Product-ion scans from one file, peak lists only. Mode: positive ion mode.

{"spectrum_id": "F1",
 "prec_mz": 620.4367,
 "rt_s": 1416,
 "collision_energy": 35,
 "ms2": [[604.4411,9999],[604.3785,6723],[559.4084,1428],[515.3792,1269],[491.3046,5732],[491.2588,3730],[321.2520,3134],[321.2280,1739],[277.2237,3711],[277.2044,1888]]}

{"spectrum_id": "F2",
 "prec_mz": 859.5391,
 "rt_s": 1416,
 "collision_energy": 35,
 "ms2": [[859.5386,9999],[787.4451,58],[773.4292,562],[611.3251,56],[595.3296,111],[507.2773,66]]}

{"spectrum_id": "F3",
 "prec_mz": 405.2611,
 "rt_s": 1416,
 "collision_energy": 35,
 "ms2": [[347.2671,1263],[347.2402,696],[334.1846,472],[294.1478,927],[294.1268,563],[293.1443,9999],[293.1234,5195],[292.1357,480],[171.0660,722],[155.0707,683]]}

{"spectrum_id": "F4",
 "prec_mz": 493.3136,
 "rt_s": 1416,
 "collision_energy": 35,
 "ms2": [[421.2351,1393],[382.2052,1517],[381.2014,9999],[381.1703,5818],[287.1547,1405],[259.1222,1486],[243.1265,2960],[243.1105,1481],[171.0658,1269],[155.0704,1320]]}

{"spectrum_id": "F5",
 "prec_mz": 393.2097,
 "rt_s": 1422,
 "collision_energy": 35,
 "ms2": [[393.2095,9999],[384.7373,989],[384.2354,2881],[375.1805,823],[374.2386,914],[372.2161,2524],[353.1778,823],[337.0238,1963],[324.8934,869],[314.1754,743]]}

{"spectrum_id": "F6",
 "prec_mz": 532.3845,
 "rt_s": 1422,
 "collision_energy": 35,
 "ms2": [[516.3830,9999],[516.3339,7050],[515.2724,1069],[404.2504,843],[404.2167,655],[403.2475,4653],[403.2133,3208],[321.2525,1352],[321.2285,926],[277.2241,735]]}

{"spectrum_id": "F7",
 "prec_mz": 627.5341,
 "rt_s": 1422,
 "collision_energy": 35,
 "ms2": [[568.2495,401],[395.3294,449],[343.2740,382],[342.3193,2259],[342.2926,1255],[341.2893,9999],[339.3007,282],[269.2337,820],[269.2151,449],[203.1841,348]]}

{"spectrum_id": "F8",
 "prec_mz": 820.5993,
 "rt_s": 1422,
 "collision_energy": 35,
 "ms2": [[762.5774,956],[762.4533,1185],[761.5229,627],[761.4479,4145],[760.5358,576],[637.4569,469],[636.3877,1959],[635.3844,9999],[591.3581,685],[547.3321,419]]}

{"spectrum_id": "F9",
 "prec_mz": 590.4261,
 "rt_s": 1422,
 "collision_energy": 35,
 "ms2": [[574.4282,2641],[574.3706,1356],[573.3672,9999],[529.3955,227],[447.2759,1142],[447.2360,523],[335.2685,356],[291.2400,723],[291.2192,429]]}

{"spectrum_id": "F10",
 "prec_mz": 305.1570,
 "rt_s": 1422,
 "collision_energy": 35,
 "ms2": [[305.1569,4087],[288.1312,875],[287.1999,862],[287.1270,9999],[281.8996,1142],[261.1305,998],[231.1746,1093],[229.1589,1089],[151.0964,1742],[126.0217,1021]]}

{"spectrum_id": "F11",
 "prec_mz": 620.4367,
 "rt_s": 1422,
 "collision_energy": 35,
 "ms2": [[604.4413,1478],[604.3787,986],[603.4857,576],[603.4376,9999],[559.4081,258],[491.3047,850],[491.2588,564],[321.2521,462],[277.2238,583],[277.2045,297]]}

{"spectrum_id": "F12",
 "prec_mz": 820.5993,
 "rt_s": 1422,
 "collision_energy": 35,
 "ms2": [[636.3878,1627],[635.3845,9999],[591.3582,680],[547.3321,450],[441.2692,253],[397.2431,310],[353.2169,369],[309.1907,350]]}

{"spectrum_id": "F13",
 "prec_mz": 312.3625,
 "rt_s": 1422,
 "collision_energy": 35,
 "ms2": [[312.3624,9999],[190.0837,88]]}

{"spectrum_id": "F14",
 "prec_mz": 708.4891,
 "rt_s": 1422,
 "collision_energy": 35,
 "ms2": [[692.5003,1372],[692.4235,989],[691.4962,9999],[647.4672,446],[647.3981,339],[579.3629,697],[579.3049,473],[321.2521,626],[277.2237,1017],[277.2045,518]]}

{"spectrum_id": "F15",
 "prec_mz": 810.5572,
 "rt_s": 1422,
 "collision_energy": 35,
 "ms2": [[794.5766,1454],[794.4823,1009],[793.5730,9999],[793.4779,7397],[667.4219,568],[630.6466,906],[630.5808,623],[335.2683,530],[291.2400,1478],[291.2193,721]]}

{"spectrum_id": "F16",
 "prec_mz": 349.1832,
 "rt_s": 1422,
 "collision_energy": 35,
 "ms2": [[349.1832,9999],[340.7106,2939],[340.2091,7314],[331.2624,770],[331.1547,1636],[331.1352,785],[328.1898,3178],[305.1572,1378],[291.2295,3320],[195.1226,853]]}

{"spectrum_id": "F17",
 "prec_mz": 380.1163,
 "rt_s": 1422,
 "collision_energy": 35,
 "ms2": [[301.1715,8608],[301.1496,4475],[295.0356,2412],[295.0143,1267],[216.0785,1094],[215.0752,9999],[215.0619,4240],[173.0630,2156],[164.1101,997],[112.0772,1277]]}

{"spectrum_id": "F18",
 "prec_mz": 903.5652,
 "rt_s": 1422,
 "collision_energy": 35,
 "ms2": [[903.5647,9999],[831.4713,128],[817.4552,353],[655.3510,64],[639.3556,153],[551.3034,88],[463.2510,55]]}

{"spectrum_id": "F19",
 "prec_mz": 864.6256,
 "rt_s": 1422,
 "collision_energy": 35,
 "ms2": [[680.4140,1560],[679.4106,9999],[635.3845,675],[591.3583,436],[485.2954,242],[441.2691,293],[397.2432,356],[353.2167,381],[309.1907,323]]}

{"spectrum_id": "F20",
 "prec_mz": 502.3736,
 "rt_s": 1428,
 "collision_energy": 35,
 "ms2": [[493.8546,1627],[493.8086,1046],[486.3701,9999],[486.3251,6186],[485.2686,1066],[431.2817,783],[430.7802,1494],[430.7431,901],[359.2183,4228],[359.1897,2390]]}

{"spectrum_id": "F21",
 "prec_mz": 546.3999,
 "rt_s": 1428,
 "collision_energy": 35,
 "ms2": [[530.3992,9999],[530.3474,6782],[528.4995,3020],[528.4487,1986],[414.3152,1180],[404.2501,1067],[403.2471,4987],[403.2129,3015],[335.2688,1600],[291.2400,1197]]}

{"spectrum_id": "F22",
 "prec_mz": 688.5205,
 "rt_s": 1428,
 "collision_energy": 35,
 "ms2": [[671.5261,4768],[671.4535,3354],[504.3303,9999],[504.2824,6484],[459.2976,4411],[459.2563,2780],[415.2690,3152],[415.2330,1822],[353.2284,1629],[309.1997,2051]]}

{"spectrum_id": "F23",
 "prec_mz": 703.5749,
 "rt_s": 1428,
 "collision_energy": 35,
 "ms2": [[687.4783,1092],[686.5694,2191],[686.4761,8564],[685.5638,9999],[685.4743,2756],[503.3059,911],[359.2803,604],[335.2188,1440],[228.2038,4467],[227.2004,8837]]}

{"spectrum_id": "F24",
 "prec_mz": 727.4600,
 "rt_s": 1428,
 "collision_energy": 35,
 "ms2": [[641.2503,9999],[641.1866,9137]]}

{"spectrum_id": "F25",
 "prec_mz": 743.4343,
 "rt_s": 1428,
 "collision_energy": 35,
 "ms2": [[743.4285,9999],[726.4489,615],[725.4447,5165],[699.3989,503],[684.5009,824],[683.4986,1572],[658.3318,265],[657.3243,412],[617.4245,553],[311.2946,950]]}

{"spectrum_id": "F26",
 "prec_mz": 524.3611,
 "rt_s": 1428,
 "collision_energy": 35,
 "ms2": [[516.3495,1452],[515.8475,7987],[506.3603,1727],[506.3166,4123],[505.3130,2180],[453.7800,873],[453.2789,4787],[452.7771,9999],[317.2473,711],[184.0731,704]]}

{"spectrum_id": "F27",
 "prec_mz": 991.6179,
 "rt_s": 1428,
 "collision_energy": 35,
 "ms2": [[991.6170,9999],[905.5075,342],[727.4092,65]]}

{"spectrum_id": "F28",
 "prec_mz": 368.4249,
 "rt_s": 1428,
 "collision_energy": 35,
 "ms2": [[323.1536,9999]]}

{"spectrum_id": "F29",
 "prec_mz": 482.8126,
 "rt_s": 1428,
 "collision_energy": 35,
 "ms2": [[474.2991,2929],[465.3783,375],[465.3420,1031],[460.2683,690],[412.2317,881],[411.7303,4375],[411.2288,9999],[359.2062,635],[283.1752,579],[232.1292,384]]}

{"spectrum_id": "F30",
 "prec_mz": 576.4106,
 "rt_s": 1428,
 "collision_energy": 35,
 "ms2": [[560.4117,2445],[560.3558,1709],[559.3526,9999],[448.2794,204],[447.2760,1295],[447.2359,798],[321.2520,323],[277.2238,816],[277.2045,405]]}

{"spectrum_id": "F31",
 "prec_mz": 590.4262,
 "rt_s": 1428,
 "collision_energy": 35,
 "ms2": [[574.4284,9999],[529.3955,923],[485.3670,904],[448.2795,814],[447.2760,4760],[447.2359,2147],[335.2687,1448],[335.2430,812],[291.2401,3586],[291.2194,1852]]}

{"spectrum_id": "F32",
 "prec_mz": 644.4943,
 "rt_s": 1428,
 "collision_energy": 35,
 "ms2": [[627.4973,836],[627.4308,589],[460.3013,1001],[460.2595,638],[459.3297,438],[459.2974,9999],[415.2690,395],[415.2332,234],[371.2398,290]]}

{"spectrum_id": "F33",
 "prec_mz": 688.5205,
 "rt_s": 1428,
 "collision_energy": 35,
 "ms2": [[671.5261,990],[671.4531,681],[504.3303,1708],[504.2824,1084],[503.2787,9999],[503.2476,887],[459.2973,718],[459.2565,445],[415.2686,607],[309.2000,388]]}

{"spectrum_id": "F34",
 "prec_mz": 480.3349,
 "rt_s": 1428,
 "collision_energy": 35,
 "ms2": [[472.3231,1073],[471.8214,4235],[462.2918,742],[461.2872,500],[458.2333,267],[409.7539,1008],[409.2526,4794],[408.7511,9999],[400.2380,324],[291.2318,274]]}

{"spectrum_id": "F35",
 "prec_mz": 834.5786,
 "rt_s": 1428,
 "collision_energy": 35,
 "ms2": [[818.5522,940],[817.5489,9999],[788.4521,880],[649.3640,1057],[635.3848,3598],[591.3565,818],[359.2791,1230],[357.0674,1127],[356.0699,926],[355.0692,1423]]}

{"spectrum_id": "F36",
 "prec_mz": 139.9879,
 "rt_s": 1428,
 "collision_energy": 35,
 "ms2": [[139.9891,3244],[116.9730,9999]]}

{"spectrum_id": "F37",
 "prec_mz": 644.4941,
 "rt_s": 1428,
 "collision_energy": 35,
 "ms2": [[627.4969,6987],[627.4304,4873],[460.3012,9999],[460.2592,6230],[415.2686,3828],[415.2328,2252],[371.2403,3161],[371.2100,1809],[353.2283,1771],[309.1996,1627]]}

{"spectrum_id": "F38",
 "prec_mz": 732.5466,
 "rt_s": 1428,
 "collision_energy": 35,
 "ms2": [[715.5555,551],[715.4759,350],[548.3594,1032],[548.3048,723],[547.3977,599],[547.3560,9999],[503.3266,514],[503.2791,348],[459.2974,406],[353.2282,283]]}

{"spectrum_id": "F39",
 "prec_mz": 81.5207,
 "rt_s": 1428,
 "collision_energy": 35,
 "ms2": [[79.0180,9999],[70.0127,4555],[61.0073,704],[56.9649,1382],[54.0339,434]]}

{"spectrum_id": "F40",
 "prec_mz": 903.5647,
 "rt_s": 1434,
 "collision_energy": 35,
 "ms2": [[817.4988,9999],[817.4007,7093]]}

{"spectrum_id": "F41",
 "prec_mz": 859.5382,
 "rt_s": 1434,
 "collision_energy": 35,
 "ms2": [[859.5157,9999]]}

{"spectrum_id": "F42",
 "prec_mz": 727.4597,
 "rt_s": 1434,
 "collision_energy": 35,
 "ms2": [[727.4535,9999],[641.3584,55],[375.1546,75]]}

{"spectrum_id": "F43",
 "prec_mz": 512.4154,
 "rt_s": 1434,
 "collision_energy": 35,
 "ms2": [[496.4122,524],[496.3661,344],[414.3147,267],[328.2148,1501],[328.1898,850],[327.1864,9999]]}

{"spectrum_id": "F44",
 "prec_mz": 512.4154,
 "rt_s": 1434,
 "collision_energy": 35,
 "ms2": [[496.4124,1265],[496.3664,785],[495.4090,9999],[495.3629,6508],[414.3149,671],[328.2149,2817],[328.1897,1687],[283.1830,456],[239.1542,412],[221.1431,489]]}

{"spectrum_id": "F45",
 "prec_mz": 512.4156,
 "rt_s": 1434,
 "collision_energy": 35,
 "ms2": [[495.2742,2946],[328.2383,245],[328.0999,222],[327.1250,9999]]}

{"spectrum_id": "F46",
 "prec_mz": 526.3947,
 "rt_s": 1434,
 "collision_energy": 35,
 "ms2": [[510.3455,1363],[509.2998,9999],[227.1681,4108]]}

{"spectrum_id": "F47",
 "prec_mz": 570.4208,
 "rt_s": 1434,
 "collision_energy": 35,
 "ms2": [[554.2683,1653],[553.3175,9999],[228.1427,217],[227.1651,5854]]}

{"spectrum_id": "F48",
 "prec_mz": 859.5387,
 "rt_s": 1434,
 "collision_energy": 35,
 "ms2": [[773.3867,9999]]}

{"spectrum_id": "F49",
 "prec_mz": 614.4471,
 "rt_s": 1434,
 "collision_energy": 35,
 "ms2": [[598.4514,1471],[598.3892,1017],[597.4948,604],[597.4479,9999],[596.4259,431],[596.3640,302],[415.2686,337],[359.2912,433],[228.2092,773],[228.1946,364]]}

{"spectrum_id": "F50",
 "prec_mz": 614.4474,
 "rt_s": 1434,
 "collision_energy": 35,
 "ms2": [[598.4517,1354],[598.3895,975],[597.4479,9999],[597.3856,6796],[597.3449,644],[596.4244,539],[359.2906,423],[228.2092,751],[227.2057,1494],[227.1912,677]]}

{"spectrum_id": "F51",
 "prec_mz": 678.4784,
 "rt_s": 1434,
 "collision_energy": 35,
 "ms2": [[662.4154,490],[661.4118,9999],[617.4539,659],[617.3899,441],[573.4244,469],[573.3672,314],[535.3338,1149],[335.2682,897],[335.2427,499],[247.2116,327]]}

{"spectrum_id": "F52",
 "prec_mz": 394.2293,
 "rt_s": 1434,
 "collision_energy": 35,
 "ms2": [[377.2896,684],[373.2193,758],[372.7180,3713],[372.2163,9999],[365.1483,790],[284.1380,924],[277.0959,694],[271.1302,1025],[268.1543,897],[262.1250,732]]}

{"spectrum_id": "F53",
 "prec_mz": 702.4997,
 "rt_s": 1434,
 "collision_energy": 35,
 "ms2": [[686.5094,984],[686.4346,694],[685.5072,9281],[685.4308,6757],[517.3070,837],[517.2574,507],[503.3261,788],[228.2089,680],[227.2061,9999],[227.1916,4536]]}

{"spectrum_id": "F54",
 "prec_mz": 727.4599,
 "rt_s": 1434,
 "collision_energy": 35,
 "ms2": [[655.3971,6088],[655.3270,4260],[641.3811,9999],[601.3469,2734],[479.2653,2766],[463.2695,7875],[463.2273,4926],[375.2118,3559],[375.1812,2064],[287.1546,2939]]}

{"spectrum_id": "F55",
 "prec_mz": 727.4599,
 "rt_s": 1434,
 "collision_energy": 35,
 "ms2": [[642.2909,9397],[641.3521,9999],[641.2764,9722]]}

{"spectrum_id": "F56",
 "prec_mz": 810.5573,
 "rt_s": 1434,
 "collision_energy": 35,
 "ms2": [[794.5765,5463],[793.4783,9999],[749.5433,918],[749.4572,642],[667.4225,1083],[667.3505,723],[335.2688,1388],[335.2430,751],[291.2196,1629],[247.2119,753]]}

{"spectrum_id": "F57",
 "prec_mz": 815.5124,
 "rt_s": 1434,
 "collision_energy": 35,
 "ms2": [[745.4239,712],[732.4144,579],[731.4088,9999],[730.4058,2352],[705.4754,818],[691.3782,917],[569.3057,539],[553.3098,1059],[552.3069,1075],[465.2572,547]]}

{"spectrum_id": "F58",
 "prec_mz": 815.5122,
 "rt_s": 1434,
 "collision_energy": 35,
 "ms2": [[729.4442,9999],[729.3671,9319]]}

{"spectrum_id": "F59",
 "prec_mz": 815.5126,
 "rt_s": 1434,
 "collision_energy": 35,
 "ms2": [[744.4214,984],[731.4094,1277],[730.4061,9999],[729.4024,1549],[690.3755,1058],[568.3007,629],[552.3072,1587],[551.3045,965],[464.2540,738],[463.2508,657]]}

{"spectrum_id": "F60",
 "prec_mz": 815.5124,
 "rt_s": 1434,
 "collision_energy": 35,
 "ms2": [[815.5036,9999],[729.4294,84],[729.4008,82]]}

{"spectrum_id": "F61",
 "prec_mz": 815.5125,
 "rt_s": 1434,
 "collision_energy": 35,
 "ms2": [[729.4388,9999]]}

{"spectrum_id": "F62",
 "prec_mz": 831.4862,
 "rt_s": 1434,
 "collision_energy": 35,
 "ms2": [[745.4247,9999],[745.2479,8067]]}

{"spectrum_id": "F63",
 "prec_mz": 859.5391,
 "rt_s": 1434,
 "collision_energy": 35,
 "ms2": [[773.3636,9999],[507.3256,6726],[283.0679,8300]]}

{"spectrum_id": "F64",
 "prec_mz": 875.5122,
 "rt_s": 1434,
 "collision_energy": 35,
 "ms2": [[875.4993,9999],[874.8796,100]]}

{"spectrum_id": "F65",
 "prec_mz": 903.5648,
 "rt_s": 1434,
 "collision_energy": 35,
 "ms2": [[903.5042,9999]]}

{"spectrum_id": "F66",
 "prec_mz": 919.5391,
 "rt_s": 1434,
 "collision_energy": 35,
 "ms2": [[919.5141,9999],[918.7515,50]]}

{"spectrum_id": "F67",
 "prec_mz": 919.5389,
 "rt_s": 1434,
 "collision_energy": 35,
 "ms2": [[834.5781,9999],[833.4708,9999]]}

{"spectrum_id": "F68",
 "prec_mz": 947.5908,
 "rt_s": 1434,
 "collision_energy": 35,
 "ms2": [[947.5353,9999]]}

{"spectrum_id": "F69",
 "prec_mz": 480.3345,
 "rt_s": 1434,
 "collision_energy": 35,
 "ms2": [[472.3419,2119],[472.2991,1343],[471.8404,9999],[471.7971,1451],[457.1542,2428],[457.1134,1522],[439.1424,1060],[409.2676,3083],[409.2326,1930],[408.7310,982]]}

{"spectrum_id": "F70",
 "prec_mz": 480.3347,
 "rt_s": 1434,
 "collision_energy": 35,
 "ms2": [[472.3418,6181],[472.2988,3945],[462.3077,464],[409.7688,1727],[409.7341,1033],[409.2326,4958],[408.7309,9999],[408.7084,870],[330.7477,547],[291.2398,495]]}

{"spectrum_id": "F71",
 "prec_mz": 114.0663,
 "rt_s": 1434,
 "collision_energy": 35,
 "ms2": [[86.0204,9999]]}

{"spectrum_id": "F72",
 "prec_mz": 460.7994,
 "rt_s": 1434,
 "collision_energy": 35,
 "ms2": [[452.2860,2500],[443.3271,954],[438.7570,594],[438.2555,1219],[401.2505,334],[390.2188,794],[389.7173,4243],[389.2157,9999],[337.1621,807],[334.1624,446]]}

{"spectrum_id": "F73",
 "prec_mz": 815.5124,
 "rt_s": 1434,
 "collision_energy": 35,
 "ms2": [[743.4572,4025],[729.4404,8890],[689.4059,6074],[689.3288,4666],[567.3236,4781],[551.3275,9999],[551.2731,7924],[463.2696,5724]]}

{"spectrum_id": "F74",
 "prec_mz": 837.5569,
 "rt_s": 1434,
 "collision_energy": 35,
 "ms2": [[794.5337,1926],[793.5303,7211],[749.5043,2763],[711.4159,3278],[397.2430,2023],[353.2169,2234],[335.2580,4807],[309.1907,2038],[291.2318,9999],[247.2056,1986]]}

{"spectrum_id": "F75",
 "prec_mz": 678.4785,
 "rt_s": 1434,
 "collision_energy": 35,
 "ms2": [[662.4873,967],[662.4157,384],[661.5383,482],[661.4833,9999],[617.4542,391],[535.3342,756],[535.2818,453],[335.2686,524],[291.2401,831],[291.2193,526]]}

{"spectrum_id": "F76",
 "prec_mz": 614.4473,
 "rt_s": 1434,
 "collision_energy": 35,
 "ms2": [[598.4514,1457],[598.3895,1045],[597.4936,591],[597.4479,9999],[597.3855,429],[596.4248,893],[596.3639,574],[415.2688,553],[228.2094,768],[227.2060,8041]]}

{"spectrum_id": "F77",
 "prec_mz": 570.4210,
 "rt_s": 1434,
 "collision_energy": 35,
 "ms2": [[554.4217,1421],[554.3666,971],[553.4580,832],[553.4178,9999],[553.3638,1141],[385.2201,365],[371.2404,541],[371.2104,294],[228.2093,560],[227.2059,6025]]}

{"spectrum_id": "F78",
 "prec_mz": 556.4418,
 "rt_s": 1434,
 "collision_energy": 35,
 "ms2": [[539.4384,834],[372.2434,953],[372.2134,565],[371.2641,550],[371.2403,9999],[327.2112,206],[283.1831,211]]}

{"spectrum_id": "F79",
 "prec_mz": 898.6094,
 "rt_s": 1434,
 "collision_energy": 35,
 "ms2": [[882.6366,2201],[882.5252,1603],[881.6322,9999],[881.5226,7441],[837.6031,501],[755.4807,623],[353.2282,457],[335.2683,854],[291.2399,1977],[291.2191,992]]}

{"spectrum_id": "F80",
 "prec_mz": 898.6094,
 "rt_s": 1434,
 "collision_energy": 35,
 "ms2": [[882.6369,2729],[882.5255,2032],[881.7163,726],[881.6325,9999],[837.6027,665],[755.4819,596],[335.2685,980],[335.2429,561],[291.2399,1931],[291.2192,1021]]}

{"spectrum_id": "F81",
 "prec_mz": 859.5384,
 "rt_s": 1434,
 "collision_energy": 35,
 "ms2": [[773.4697,9999],[773.3799,7214],[595.3569,8008]]}

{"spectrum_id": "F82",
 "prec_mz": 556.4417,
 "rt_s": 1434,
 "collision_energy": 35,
 "ms2": [[540.4418,1120],[539.4383,9999],[539.3856,2030],[538.3971,1043],[372.2433,6137],[372.2133,3591],[327.2113,1273],[327.1864,742],[283.1830,1361],[177.1154,889]]}

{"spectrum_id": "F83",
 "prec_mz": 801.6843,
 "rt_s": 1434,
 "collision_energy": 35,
 "ms2": [[784.6765,2244],[783.6731,9140],[677.5444,2827],[674.4292,2352],[506.3600,3056],[504.3442,5194],[503.3329,3426],[502.3290,9551],[479.3322,2830],[478.3290,9999]]}

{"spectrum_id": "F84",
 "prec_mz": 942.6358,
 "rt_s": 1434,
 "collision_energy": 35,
 "ms2": [[926.6670,2617],[926.5475,1980],[925.6628,9999],[925.5440,7646],[881.6323,729],[881.5221,524],[335.2686,929],[335.2430,507],[291.2401,1914],[291.2194,952]]}

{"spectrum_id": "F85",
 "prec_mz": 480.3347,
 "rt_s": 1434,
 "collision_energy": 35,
 "ms2": [[472.3417,2329],[472.2987,1467],[471.8736,574],[471.8401,9999],[409.7688,621],[409.7337,361],[409.2675,2793],[409.2325,1732],[408.7309,1610],[408.7084,225]]}

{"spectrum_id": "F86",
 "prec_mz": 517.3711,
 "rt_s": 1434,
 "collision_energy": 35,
 "ms2": [[517.3710,9999],[500.3659,294],[499.3629,310],[471.3312,55],[360.2097,50],[359.2064,99],[349.1832,2357]]}

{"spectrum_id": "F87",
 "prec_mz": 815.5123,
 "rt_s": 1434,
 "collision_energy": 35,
 "ms2": [[743.4570,3193],[743.3721,2415],[729.3575,9999],[689.4062,4482],[689.3291,3177],[567.3239,3572],[551.3273,9077],[551.2733,6044],[463.2694,5009],[375.2112,2795]]}

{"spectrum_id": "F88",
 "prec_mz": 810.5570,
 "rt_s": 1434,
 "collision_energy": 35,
 "ms2": [[794.5762,9999],[749.5427,2240],[749.4571,1548],[667.4220,2859],[667.3497,1935],[335.2686,3366],[335.2428,1798],[291.2400,7480],[291.2193,3906],[247.2117,1731]]}

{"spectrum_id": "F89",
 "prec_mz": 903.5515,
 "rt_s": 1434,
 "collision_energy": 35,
 "ms2": [[831.4722,864],[817.4556,9999],[777.4235,728],[683.3817,624],[655.3507,928],[639.3560,1911],[551.3038,1167],[463.2518,692]]}

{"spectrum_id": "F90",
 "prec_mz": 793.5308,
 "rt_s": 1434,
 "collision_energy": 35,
 "ms2": [[750.5076,1655],[749.5042,6284],[705.4779,2524],[667.3896,3357],[353.2168,1883],[335.2580,4780],[309.1908,1765],[299.1853,1499],[291.2318,9999],[247.2056,2419]]}

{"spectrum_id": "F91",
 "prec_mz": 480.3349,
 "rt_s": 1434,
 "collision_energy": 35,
 "ms2": [[472.3418,8105],[472.2987,5063],[461.3053,750],[457.1542,2688],[457.1136,1651],[439.1427,1180],[409.7690,2339],[409.7338,1285],[409.2676,9999],[409.2326,6230]]}

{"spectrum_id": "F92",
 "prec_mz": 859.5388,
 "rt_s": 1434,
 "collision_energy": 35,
 "ms2": [[787.4880,1069],[773.4698,9999],[733.4359,1239],[611.3530,1475],[611.2896,997],[595.3573,3295],[595.2959,2269],[507.2989,1850],[507.2505,1204],[419.2407,1029]]}

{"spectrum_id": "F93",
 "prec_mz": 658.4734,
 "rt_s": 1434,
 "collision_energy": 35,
 "ms2": [[642.4808,1437],[642.4122,938],[641.5291,676],[641.4772,9999],[459.2975,465],[359.2914,601],[228.2093,848],[228.1950,385],[227.2059,9286],[227.1829,399]]}

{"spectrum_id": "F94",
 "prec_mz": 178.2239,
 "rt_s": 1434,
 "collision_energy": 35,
 "ms2": [[161.1322,245],[161.0957,305],[155.9752,6703],[155.9339,461],[155.0007,903],[150.0917,296],[137.9645,9999],[137.9233,2785],[119.0857,213],[109.9695,617]]}

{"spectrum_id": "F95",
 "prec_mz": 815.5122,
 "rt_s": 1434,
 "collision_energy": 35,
 "ms2": [[815.4845,9999]]}

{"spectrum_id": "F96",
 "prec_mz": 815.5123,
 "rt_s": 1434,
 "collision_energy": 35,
 "ms2": [[815.5043,9999]]}

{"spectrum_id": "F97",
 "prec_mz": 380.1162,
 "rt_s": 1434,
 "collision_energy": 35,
 "ms2": [[363.3221,651],[363.2942,405],[301.1715,2517],[301.1496,1307],[300.1464,9999],[295.0360,589],[295.0142,312],[215.0752,2571],[215.0620,1069],[173.0630,601]]}

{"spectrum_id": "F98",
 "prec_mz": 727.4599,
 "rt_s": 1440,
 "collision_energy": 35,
 "ms2": [[641.2886,9999]]}

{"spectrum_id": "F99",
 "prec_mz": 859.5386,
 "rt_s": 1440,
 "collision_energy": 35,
 "ms2": [[859.5152,9999]]}

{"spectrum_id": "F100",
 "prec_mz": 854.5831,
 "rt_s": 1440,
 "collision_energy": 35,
 "ms2": [[838.6062,9999],[838.5046,7221],[793.5732,2199],[793.4790,1658],[711.4514,3501],[711.3720,2563],[335.2685,3166],[335.2429,1703],[291.2399,6996],[291.2192,3608]]}

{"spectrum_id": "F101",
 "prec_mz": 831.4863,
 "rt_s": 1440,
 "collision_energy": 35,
 "ms2": [[831.4196,9999],[830.5246,61]]}

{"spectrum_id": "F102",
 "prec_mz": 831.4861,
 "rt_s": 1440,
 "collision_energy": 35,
 "ms2": [[831.4244,9999]]}

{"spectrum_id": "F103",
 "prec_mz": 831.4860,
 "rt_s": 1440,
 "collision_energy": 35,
 "ms2": [[831.4481,9999],[830.5177,58]]}

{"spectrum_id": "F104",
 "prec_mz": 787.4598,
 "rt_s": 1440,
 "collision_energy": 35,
 "ms2": [[787.4154,9999],[786.4708,268]]}

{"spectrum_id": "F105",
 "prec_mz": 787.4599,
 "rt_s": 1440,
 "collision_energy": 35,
 "ms2": [[787.3936,9999],[786.4879,85]]}

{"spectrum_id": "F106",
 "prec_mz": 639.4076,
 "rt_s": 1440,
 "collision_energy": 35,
 "ms2": [[567.2577,4728],[553.2773,7785],[553.2528,9999],[513.2706,2938],[513.2424,2780],[391.1778,3924],[375.1932,3000],[375.1516,1856],[287.2122,5289]]}

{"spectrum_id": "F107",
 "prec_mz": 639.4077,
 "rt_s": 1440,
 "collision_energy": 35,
 "ms2": [[567.2703,6120],[567.2509,5450],[553.2539,6272],[553.2314,4855],[513.2850,4799],[513.1997,4994],[375.2152,3555],[375.1885,4689],[287.0860,9999],[199.1540,3948]]}

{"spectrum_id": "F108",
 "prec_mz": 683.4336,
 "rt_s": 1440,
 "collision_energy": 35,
 "ms2": [[597.2488,9999],[597.2395,8514],[419.1827,2685]]}

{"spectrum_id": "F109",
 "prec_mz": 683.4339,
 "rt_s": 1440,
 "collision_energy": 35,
 "ms2": [[611.3690,9999],[611.3048,6856],[557.3174,8826],[557.2627,5900],[435.2362,6244],[331.1831,7279],[331.1580,4191],[287.1548,5406],[271.1591,5113],[243.1264,4451]]}

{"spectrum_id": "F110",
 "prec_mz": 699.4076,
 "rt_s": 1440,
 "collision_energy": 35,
 "ms2": [[688.8205,416],[681.4506,1686],[681.3868,407],[613.3267,9999],[613.2619,6732],[435.2133,1912],[354.6645,399],[343.9411,398],[266.7433,377],[189.7948,379]]}

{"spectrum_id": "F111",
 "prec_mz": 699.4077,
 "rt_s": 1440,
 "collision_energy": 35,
 "ms2": [[681.4512,9999],[681.3783,7348],[632.4421,1162],[614.3340,8711],[614.2713,1322],[613.3273,8114],[613.2640,5908],[481.2605,1118],[435.2148,5361],[206.9245,1118]]}

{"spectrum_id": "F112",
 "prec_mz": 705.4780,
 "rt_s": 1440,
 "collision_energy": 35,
 "ms2": [[661.4843,9999],[617.4548,4025],[617.3908,3034],[579.3048,4758],[335.2689,7538],[335.2432,4716],[309.2003,2322],[299.1943,2334],[247.2122,5092],[247.1958,2715]]}

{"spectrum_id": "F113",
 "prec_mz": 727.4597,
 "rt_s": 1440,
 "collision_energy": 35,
 "ms2": [[641.3308,9966],[641.2598,9999]]}

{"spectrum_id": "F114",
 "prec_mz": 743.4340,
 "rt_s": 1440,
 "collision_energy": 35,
 "ms2": [[657.3102,8896],[657.2743,9999]]}

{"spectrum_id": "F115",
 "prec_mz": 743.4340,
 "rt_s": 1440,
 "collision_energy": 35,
 "ms2": [[725.3867,5110],[657.3511,6270],[657.3047,9999],[479.2740,8425]]}

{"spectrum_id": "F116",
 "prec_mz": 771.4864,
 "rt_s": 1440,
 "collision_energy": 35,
 "ms2": [[685.3631,9999]]}

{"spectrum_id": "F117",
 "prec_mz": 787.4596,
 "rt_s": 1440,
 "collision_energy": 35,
 "ms2": [[701.3182,9999],[701.2191,6875]]}

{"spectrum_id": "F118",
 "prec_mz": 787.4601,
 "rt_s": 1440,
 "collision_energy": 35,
 "ms2": [[701.3771,9999],[701.2462,6828]]}
